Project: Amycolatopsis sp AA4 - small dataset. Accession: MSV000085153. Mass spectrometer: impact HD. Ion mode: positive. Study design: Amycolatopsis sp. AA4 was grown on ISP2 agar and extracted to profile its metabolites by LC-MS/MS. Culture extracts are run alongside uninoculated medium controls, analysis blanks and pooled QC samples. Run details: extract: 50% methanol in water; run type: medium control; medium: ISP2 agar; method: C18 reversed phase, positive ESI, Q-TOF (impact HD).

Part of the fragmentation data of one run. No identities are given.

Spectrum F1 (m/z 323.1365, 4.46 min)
strong (>30%): 105.0056 215.0906 243.0863
medium (5-30%): 84.9980 96.9997 106.0085 127.0142 143.0630 169.0795 171.0943 173.0389 187.0936 188.0949 197.0782 216.0902 229.1063 244.0898 323.1333

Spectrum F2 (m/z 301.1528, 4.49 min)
strong (>30%): 107.0585 135.0564 163.0532
medium (5-30%): 109.0746 117.0435 133.0784 136.0601 153.0688 167.0841 181.1026 191.0873 209.0992
weak (<5%): 91.0245 105.0436 113.0689 121.0758 137.0697 139.0884

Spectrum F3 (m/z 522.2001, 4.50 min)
strong (>30%): 84.9983 127.0148 145.0267 163.0392
medium (5-30%): 91.0116 97.0001 109.0009 110.0438 120.0547 129.0801 175.0955 211.1295 325.1004 339.1456 340.1453 341.1967 355.1985 519.3226

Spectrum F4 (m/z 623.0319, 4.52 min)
strong (>30%): 540.0041 623.0326
medium (5-30%): 289.9300 331.9430 351.9497 393.9630 413.9694 415.9637 455.9824 457.9767 475.9910 477.9869 541.0085 558.0148
weak (<5%): 227.1115 290.9158 352.9361 437.1867

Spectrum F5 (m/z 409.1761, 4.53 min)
strong (>30%): 177.1076 205.1038 265.1290
medium (5-30%): 149.1095 178.1106 206.1076 233.1015 237.1330 238.1360 266.1338 269.1605 375.2039 409.1750
weak (<5%): 121.0758 219.1211 234.1029 270.1648 297.1540

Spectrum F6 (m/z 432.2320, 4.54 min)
strong (>30%): 119.0596 135.0562
medium (5-30%): 107.0584 120.0633 129.0297 136.0598
weak (<5%): 83.0189 84.9982 91.0249 99.0158 105.0427 108.0622 111.0172 117.0435 133.0404 147.0420 281.1254 415.2034

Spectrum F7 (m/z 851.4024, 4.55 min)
strong (>30%): 437.1881
medium (5-30%): 119.0597 415.2054 416.2084 438.1917
weak (<5%): 120.0633 135.0564 136.0598 281.1257 282.1289 417.2116 439.1947

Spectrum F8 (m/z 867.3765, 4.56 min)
strong (>30%): 453.1623
medium (5-30%): 454.1659 455.1643
weak (<5%): 456.1662

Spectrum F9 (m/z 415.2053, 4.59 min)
strong (>30%): 119.0596
medium (5-30%): 107.0584 120.0631 135.0559
weak (<5%): 79.0232 84.0521 91.0242 105.0423 108.0618 117.0439 129.0289 129.0772 133.0401 136.0592 169.0804 412.2009 413.1962 413.2834

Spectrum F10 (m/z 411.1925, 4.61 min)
strong (>30%): 119.0599 411.1909
medium (5-30%): 84.0520 91.0252 107.0590 135.0571 375.2072 409.1742 409.2502
weak (<5%): 86.0666 95.0556 105.0420 110.0438 120.0550 129.0753 130.0422 231.1201 267.1445

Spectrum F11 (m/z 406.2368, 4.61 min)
strong (>30%): 163.0907 177.1075 191.0873 205.1039 237.1332 251.1132 265.1299
medium (5-30%): 149.0749 189.0729 192.0903 206.1072 219.0848 223.1154 233.1013 266.1349 269.1591 283.1371 297.1548

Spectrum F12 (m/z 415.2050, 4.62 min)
strong (>30%): 119.0596
medium (5-30%): 107.0586 120.0632 135.0567
weak (<5%): 79.0231 84.9983 91.0253 104.0347 105.0425 108.0618 117.0434 129.0306 133.0413 136.0603
